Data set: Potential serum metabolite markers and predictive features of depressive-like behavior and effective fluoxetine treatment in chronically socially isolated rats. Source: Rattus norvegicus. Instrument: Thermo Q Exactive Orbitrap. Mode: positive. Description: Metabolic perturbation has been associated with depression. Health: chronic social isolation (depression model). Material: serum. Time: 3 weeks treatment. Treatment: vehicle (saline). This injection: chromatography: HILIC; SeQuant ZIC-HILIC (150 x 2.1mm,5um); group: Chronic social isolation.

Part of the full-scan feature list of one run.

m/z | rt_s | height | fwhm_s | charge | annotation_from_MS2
132.0804 | 538 | 1.3e7 | 10 | - |
701.5569 | 538 | 8.8e6 | 13 | 1 | SM 34:2;O2, C39H77N2O6P [M+H]+
170.0595 | 538 | 8.8e6 | 10 | - |
689.5567 | 538 | 4.0e6 | 13 | - |
123.0550 | 538 | 2.3e6 | 13 | - |
171.1123 | 541 | 1.3e7 | 10 | - |
81.0446 | 541 | 7.3e6 | 83 | - | C4H5N2+
608.4631 | 541 | 3.5e6 | 13 | - |
95.0601 | 541 | 2.9e6 | 20 | - | C5H7N2+
130.0853 | 541 | 1.7e6 | 13 | - |
544.3389 | 544 | 2.1e8 | 13 | 1 | LPC 20:4, C28H50NO7P [M+H]+
83.0603 | 544 | 1.4e8 | 13 | - |
568.3381 | 544 | 1.6e7 | 13 | 1 | LPC 22:6, C30H50NO7P [M+H]+
184.0728 | 544 | 1.2e7 | 13 | 1 | C5H15NO4P+
570.3540 | 544 | 1.2e7 | 13 | 1 |
550.3854 | 544 | 6.6e6 | 13 | 1 | LPC 20:1, C28H56NO7P [M+H]+
538.3854 | 544 | 6.1e6 | 13 | - | LPC 19:0, C27H56NO7P [M+H]+
572.3696 | 544 | 4.6e6 | 20 | - |
552.4016 | 544 | 3.6e6 | 13 | - |
580.4319 | 544 | 1.9e6 | 10 | - |
524.3702 | 548 | 2.8e8 | 13 | 1 | LPC 18:0, C26H54NO7P [M+H]+
522.3546 | 548 | 9.4e7 | 13 | 1 | LPC 18:1, C26H52NO7P [M+H]+
548.3699 | 548 | 8.8e6 | 13 | 1 |
520.3389 | 551 | 2.4e8 | 13 | 1 | LPC 18:2, C26H50NO7P [M+H]+
510.3542 | 551 | 1.8e7 | 17 | 1 |
496.3091 | 551 | 2.2e6 | 17 | - |
496.3392 | 554 | 5.5e8 | 13 | 1 | LPC 16:0, C24H50NO7P [M+H]+
150.0580 | 554 | 6.9e7 | 10 | 1 | Methionine, C5H11NO2S [M+H]+
133.0315 | 554 | 1.2e7 | 10 | 1 | C5H9O2S+
156.0717 | 554 | 1.2e7 | 10 | - |
518.3224 | 554 | 2.1e6 | 20 | 1 |
138.0482 | 554 | 2.0e6 | 13 | - |
494.3232 | 557 | 2.9e7 | 13 | 1 |
482.3233 | 557 | 2.9e7 | 13 | 1 |
84.0635 | 557 | 6.1e6 | 13 | - |
468.3075 | 561 | 4.0e7 | 13 | 1 | LPC 14:0, C22H46NO7P [M+H]+
508.3749 | 561 | 1.6e7 | 10 | 1 |
560.3330 | 561 | 1.3e7 | 13 | 1 |
104.1067 | 561 | 4.7e6 | 16 | - |
510.3917 | 561 | 3.0e6 | 10 | 1 |
482.3593 | 564 | 3.6e7 | 10 | 1 |
118.0860 | 564 | 8.8e6 | 16 | - |
186.1120 | 564 | 7.7e6 | 10 | 1 | C9H16NO3+
506.3590 | 564 | 3.1e6 | 13 | - |
204.1225 | 564 | 1.9e6 | 13 | - | Acetylcarnitine, C9H17NO4 [M+H]+
112.0503 | 567 | 7.4e7 | 13 | 1 |
244.0921 | 567 | 4.3e7 | 13 | 1 |
271.1392 | 567 | 4.4e6 | 13 | 1 | C11H19N4O4+
100.0754 | 567 | 3.8e6 | 69 | - |
95.0601 | 567 | 3.0e6 | 23 | - | C5H7N2+
536.3333 | 567 | 2.9e6 | 13 | 1 |
248.1484 | 567 | 2.1e6 | 16 | - | CAR 4:0;O, C11H21NO5 [M+H]+
83.0602 | 571 | 1.1e8 | 26 | - | C4H7N2+
160.0753 | 571 | 5.3e7 | 13 | 1 |
198.0967 | 571 | 2.8e7 | 13 | 1 |
177.1018 | 571 | 1.5e7 | 13 | - |
141.0655 | 571 | 4.4e6 | 10 | - |
72.0806 | 574 | 3.5e6 | 10 | - |
150.1121 | 574 | 1.9e6 | 10 | - |
164.1277 | 577 | 2.7e7 | 10 | - | C7H18NO3+
130.0859 | 577 | 1.0e7 | 13 | 1 |
148.0964 | 577 | 1.0e7 | 13 | - | Hydroxyisoleucine, C6H13NO3 [M+H]+
167.0480 | 577 | 5.7e6 | 13 | - | C4H11N2O3S+
261.1436 | 577 | 5.0e6 | 13 | 1 | C11H21N2O5+
144.1015 | 577 | 2.6e6 | 13 | - |
443.2599 | 577 | 2.3e6 | 10 | - |
118.0860 | 580 | 4.8e8 | 13 | 1 |
72.0807 | 580 | 9.6e7 | 16 | 1 |
119.0893 | 580 | 2.7e7 | 13 | 1 |
124.0997 | 580 | 2.6e7 | 10 | - |
132.1015 | 580 | 1.0e7 | 10 | 1 | C6H14NO2+
77.0910 | 580 | 5.0e6 | 13 | - |
294.1536 | 580 | 3.7e6 | 19 | 1 | C12H24NO7+
96.0805 | 580 | 2.0e6 | 13 | - | C6H10N+
276.1432 | 580 | 1.9e6 | 19 | 1 | C12H22NO6+
298.1486 | 580 | 1.8e6 | 13 | 1 |
83.0602 | 584 | 1.0e8 | 13 | - | C4H7N2+
141.1131 | 584 | 5.3e6 | 16 | 1 |
315.1110 | 584 | 2.7e6 | 13 | - |
119.0158 | 584 | 2.0e6 | 13 | - |
136.0424 | 584 | 1.8e6 | 13 | - |
60.0558 | 587 | 3.3e6 | 10 | - |
158.1173 | 590 | 7.0e8 | 10 | 1 |
315.2268 | 590 | 1.2e7 | 13 | - |
159.1145 | 590 | 2.4e6 | 13 | - |
247.1281 | 590 | 2.4e6 | 13 | 1 | C10H19N2O5+
241.2028 | 590 | 1.8e6 | 10 | - |
157.0969 | 593 | 2.3e7 | 13 | 1 | C7H13N2O2+
413.1364 | 593 | 1.1e7 | 13 | 1 |
100.0754 | 593 | 4.0e6 | 23 | - |
248.1485 | 593 | 3.3e6 | 13 | - | CAR 4:0;O, C11H21NO5 [M+H]+
104.1067 | 593 | 3.2e6 | 16 | - |
131.0812 | 597 | 1.3e7 | 10 | - | C5H11N2O2+
81.0446 | 597 | 8.0e6 | 36 | 1 | C4H5N2+
95.0601 | 597 | 3.0e6 | 35 | - | C5H7N2+
144.1015 | 600 | 5.1e8 | 13 | 1 |
83.0602 | 600 | 1.0e8 | 23 | - | C4H7N2+
261.1800 | 600 | 3.8e7 | 10 | 1 |
530.2150 | 600 | 1.9e6 | 13 | - |
118.0860 | 603 | 1.9e9 | 16 | 1 |
182.0807 | 603 | 1.8e8 | 13 | 1 |
235.1646 | 603 | 1.3e8 | 13 | 1 |
119.0893 | 603 | 1.0e8 | 16 | 1 |
136.0754 | 603 | 6.4e7 | 13 | 1 | C8H10NO+
165.0542 | 603 | 3.5e7 | 13 | 1 | C9H9O3+
123.0436 | 603 | 3.0e7 | 13 | 1 |
192.1078 | 603 | 2.7e7 | 13 | - |
130.0859 | 603 | 1.6e7 | 13 | 1 | C6H12NO2+
147.0436 | 603 | 1.2e7 | 13 | - | C9H7O2+
145.0991 | 603 | 1.0e7 | 13 | - |
174.0844 | 603 | 4.5e6 | 13 | - |
130.0673 | 603 | 3.9e6 | 13 | - |
116.0705 | 603 | 3.4e6 | 10 | - |
121.0642 | 603 | 2.1e6 | 13 | - |
198.0968 | 606 | 7.8e6 | 13 | - |
138.0547 | 609 | 7.2e7 | 13 | 1 |
140.0678 | 609 | 2.6e6 | 19 | - |
257.1463 | 609 | 2.5e6 | 16 | - |
177.1342 | 613 | 9.3e6 | 10 | 1 |
116.0704 | 616 | 6.7e8 | 13 | 1 | C5H10NO2+
70.0651 | 616 | 4.8e7 | 10 | 1 |
122.0840 | 616 | 3.5e7 | 13 | - |
81.0446 | 616 | 6.6e6 | 23 | - | C4H5N2+
160.0964 | 616 | 3.3e6 | 10 | - |
117.0675 | 616 | 2.8e6 | 13 | - |
60.0558 | 619 | 3.2e6 | 13 | - |
563.2204 | 619 | 1.9e6 | 10 | - |
95.0602 | 629 | 3.0e6 | 29 | - | C5H7N2+
104.1068 | 629 | 2.2e6 | 20 | - |
141.1132 | 629 | 2.1e6 | 23 | 1 |
62.0601 | 632 | 2.2e6 | 13 | - |
81.0446 | 639 | 7.8e6 | 40 | - | C4H5N2+
104.1068 | 639 | 3.2e6 | 10 | - |
122.0711 | 639 | 2.0e6 | 20 | - | C6H8N3+
74.0963 | 639 | 1.9e6 | 23 | 1 |
83.0602 | 642 | 7.8e7 | 23 | 1 |
84.9111 | 642 | 4.2e6 | 10 | - |
86.9085 | 642 | 1.8e6 | 10 | - |
162.1122 | 645 | 1.2e9 | 13 | 1 | C7H16NO3+
163.1094 | 645 | 4.6e6 | 13 | 1 |
122.9243 | 649 | 5.0e7 | 13 | - |
200.0679 | 649 | 4.8e7 | 13 | 1 |
79.9896 | 649 | 4.0e7 | 10 | 1 |
290.8464 | 649 | 3.2e7 | 13 | - |
206.8854 | 649 | 2.2e7 | 13 | - |
292.8444 | 649 | 8.9e6 | 13 | - |
458.7688 | 649 | 8.1e6 | 13 | - |
124.9224 | 649 | 7.6e6 | 13 | - |
542.7301 | 649 | 6.1e6 | 10 | - |
374.8075 | 649 | 5.4e6 | 13 | - |
208.8835 | 649 | 4.6e6 | 10 | - |
460.7667 | 649 | 3.6e6 | 10 | - |
544.7283 | 649 | 3.0e6 | 10 | - |
376.8054 | 649 | 2.1e6 | 13 | - |
628.6896 | 649 | 1.8e6 | 10 | - |
79.9896 | 652 | 4.7e7 | 16 | 1 |
117.0656 | 655 | 2.2e6 | 13 | - | C4H9N2O2+
100.0755 | 659 | 1.9e6 | 10 | - |
83.0602 | 662 | 8.1e7 | 46 | 1 |
157.0970 | 662 | 2.7e7 | 13 | 1 |
229.1542 | 662 | 2.2e7 | 16 | 1 | C11H21N2O3+
265.1110 | 662 | 1.3e7 | 16 | 1 | Thiamine, C12H17N4OS [M]+
122.0711 | 662 | 5.1e6 | 16 | 1 | C6H8N3+
95.0602 | 662 | 3.0e6 | 43 | - | C5H7N2+
74.0963 | 662 | 1.7e6 | 36 | - |
118.0860 | 665 | 8.3e6 | 33 | 1 |
81.0446 | 665 | 7.8e6 | 65 | - | C4H5N2+
90.0548 | 665 | 3.4e6 | 13 | - |
143.0812 | 665 | 2.6e6 | 10 | - |
144.0475 | 665 | 2.4e6 | 16 | - |
188.1026 | 669 | 1.2e7 | 16 | 1 | C7H14N3O3+
141.0656 | 669 | 5.4e6 | 13 | - | C6H9N2O2+
147.0761 | 669 | 2.4e6 | 16 | - |
100.0755 | 669 | 2.2e6 | 49 | - |
126.0218 | 672 | 2.0e8 | 10 | 1 |
132.0653 | 672 | 3.0e7 | 13 | - |
219.1335 | 672 | 1.2e7 | 10 | - | C9H19N2O4+
167.0482 | 672 | 8.1e6 | 10 | - | C4H11N2O3S+
143.0483 | 672 | 7.6e6 | 10 | - |
148.0035 | 672 | 2.3e6 | 13 | - |
74.0600 | 675 | 3.6e6 | 10 | - |
213.1228 | 675 | 1.9e6 | 20 | 1 |
90.0548 | 678 | 2.8e8 | 13 | 1 |
120.0653 | 678 | 1.3e8 | 13 | 1 |
102.0547 | 678 | 1.1e7 | 13 | - |
94.0618 | 678 | 5.5e6 | 13 | - |
125.0757 | 678 | 5.3e6 | 13 | - |
241.1539 | 682 | 2.6e6 | 29 | 1 |
132.0765 | 685 | 6.0e8 | 13 | 1 |
154.0582 | 685 | 3.7e7 | 10 | 1 |
136.0477 | 685 | 1.9e7 | 10 | - |
175.1073 | 685 | 1.6e7 | 10 | 1 |
64.0157 | 685 | 9.4e6 | 13 | - |
105.0416 | 685 | 5.2e6 | 13 | - |
114.0660 | 685 | 5.0e6 | 13 | - |
197.0891 | 685 | 3.7e6 | 13 | 1 |
64.0158 | 688 | 1.4e8 | 10 | 1 |
176.0402 | 688 | 1.6e7 | 13 | - |
219.0710 | 688 | 2.4e6 | 13 | - |
144.1015 | 688 | 1.7e6 | 13 | 1 |
